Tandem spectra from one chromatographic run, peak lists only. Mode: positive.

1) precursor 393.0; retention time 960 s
# Ion m/z,rel. int.
149.0,100
150.0,49
166.8,77
167.8,34
260.4,7
261.5,23
278.2,6
278.8,56
279.7,90
280.7,16

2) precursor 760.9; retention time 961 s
# Ion m/z,rel. int.
266.9,37
298.4,100
299.5,74
300.6,40
314.7,39
358.8,44
429.7,43
502.7,46
504.9,82
505.9,57

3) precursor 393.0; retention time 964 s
# Ion m/z,rel. int.
112.6,7
149.0,96
150.0,58
166.8,50
167.8,30
260.5,21
261.6,15
278.8,38
279.7,100
280.8,11

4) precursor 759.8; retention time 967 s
# Ion m/z,rel. int.
280.9,30
297.9,33
298.6,100
299.6,72
355.8,21
358.4,33
359.5,31
428.8,36
429.7,37
502.9,22

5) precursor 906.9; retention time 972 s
# Ion m/z,rel. int.
299.1,12
325.1,12
354.8,36
355.7,10
356.6,9
358.2,53
359.5,16
372.6,24
428.8,100
429.7,15

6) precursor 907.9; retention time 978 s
# Ion m/z,rel. int.
324.9,23
354.7,43
355.9,15
357.0,16
358.5,58
359.5,32
428.8,100
429.9,39
430.8,34
906.2,21

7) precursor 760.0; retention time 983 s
# Ion m/z,rel. int.
266.9,23
280.9,52
298.6,100
299.4,71
358.4,25
359.8,42
415.8,19
502.9,24
503.9,40
504.7,22

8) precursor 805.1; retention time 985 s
# Ion m/z,rel. int.
300.8,8
301.7,4
413.2,80
414.1,100
423.6,4
747.3,6
786.5,5
805.2,5

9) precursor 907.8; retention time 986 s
# Ion m/z,rel. int.
325.0,32
342.6,31
354.9,71
355.7,21
358.4,100
359.6,43
372.5,22
428.8,74
429.9,82
430.7,58

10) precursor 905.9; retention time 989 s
# Ion m/z,rel. int.
298.5,5
312.9,4
325.2,7
340.8,11
342.5,9
354.9,27
358.4,35
428.8,100
845.0,4
887.2,6

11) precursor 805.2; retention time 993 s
# Ion m/z,rel. int.
396.8,8
413.0,100
414.1,71
436.8,11
579.1,8
584.2,6
594.4,5
664.1,6
685.4,11
782.8,13

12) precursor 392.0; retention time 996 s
# Ion m/z,rel. int.
112.4,3
149.0,100
163.0,3
166.7,54
260.4,16
278.7,70

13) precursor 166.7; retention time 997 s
# Ion m/z,rel. int.
74.9,5
120.0,19
133.7,7
134.8,10
148.9,100
152.7,3
160.5,10
166.7,7

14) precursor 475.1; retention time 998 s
# Ion m/z,rel. int.
334.5,73
348.6,21
350.4,13
351.6,34
352.4,100
365.6,18
366.5,45
380.3,58
393.9,15
394.5,28

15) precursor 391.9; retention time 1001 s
# Ion m/z,rel. int.
112.7,4
149.0,100
149.6,4
163.0,4
166.8,49
260.5,11
278.7,79

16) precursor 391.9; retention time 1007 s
# Ion m/z,rel. int.
149.0,100
162.9,4
166.7,56
260.5,15
277.8,3
278.7,61

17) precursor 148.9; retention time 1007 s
# Ion m/z,rel. int.
111.5,4
116.6,100
129.7,9
133.0,8
134.4,20
149.0,4

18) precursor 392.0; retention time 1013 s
# Ion m/z,rel. int.
112.5,4
149.0,100
163.0,4
166.8,57
260.5,21
278.7,85
279.7,4

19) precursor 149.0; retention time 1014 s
# Ion m/z,rel. int.
72.7,7
116.7,100
130.0,16
132.0,4
134.5,27
148.7,10

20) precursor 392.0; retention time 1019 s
# Ion m/z,rel. int.
112.7,3
149.0,100
150.1,3
162.9,3
166.7,51
167.7,4
259.1,3
260.7,12
278.7,72
279.8,7

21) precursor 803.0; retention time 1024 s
# Ion m/z,rel. int.
444.3,48
618.8,38
628.2,42
638.2,42
645.7,80
674.3,98
729.1,90
742.5,45
770.2,100
786.6,40

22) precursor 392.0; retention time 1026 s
# Ion m/z,rel. int.
112.5,4
149.0,100
166.8,41
167.8,4
180.7,4
258.6,3
260.5,18
278.7,62
279.7,3

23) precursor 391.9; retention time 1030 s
# Ion m/z,rel. int.
149.0,100
163.0,4
166.7,53
260.2,12
278.7,64
279.7,4

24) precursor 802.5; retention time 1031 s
# Ion m/z,rel. int.
266.8,20
294.7,5
316.6,6
502.7,8
565.0,13
643.7,11
769.8,100
782.9,9
783.5,42
784.3,7

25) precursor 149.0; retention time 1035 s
# Ion m/z,rel. int.
84.8,4
115.7,4
116.7,100
129.7,5
134.4,22

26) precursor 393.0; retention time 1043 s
# Ion m/z,rel. int.
149.0,100
150.0,66
151.1,7
166.7,42
167.8,22
180.6,7
260.3,15
261.4,16
278.8,32
279.8,76

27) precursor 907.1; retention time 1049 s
# Ion m/z,rel. int.
284.7,8
298.7,9
325.2,6
342.4,9
354.8,33
357.8,12
358.5,51
359.4,10
428.7,100
429.7,32

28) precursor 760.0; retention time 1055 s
# Ion m/z,rel. int.
281.0,20
298.5,100
299.6,51
300.6,25
358.3,30
359.5,21
428.7,22
429.9,27
502.9,55
503.8,52

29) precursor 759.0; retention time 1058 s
# Ion m/z,rel. int.
266.9,16
280.9,24
283.1,15
298.5,100
299.6,13
312.6,17
358.3,22
428.8,22
429.8,10
502.8,57

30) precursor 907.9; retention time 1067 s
# Ion m/z,rel. int.
298.6,22
325.1,16
354.8,44
355.9,24
356.9,13
358.6,47
359.7,21
428.8,98
429.8,100
430.9,23

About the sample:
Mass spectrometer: LCQ Advantage
Preparation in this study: Culture extracts fractionated into seven fractions (A-G), each run in triplicate; LC-MS/MS on an LCQ Advantage ion trap.
Run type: medium control
Treatment: untreated
Title: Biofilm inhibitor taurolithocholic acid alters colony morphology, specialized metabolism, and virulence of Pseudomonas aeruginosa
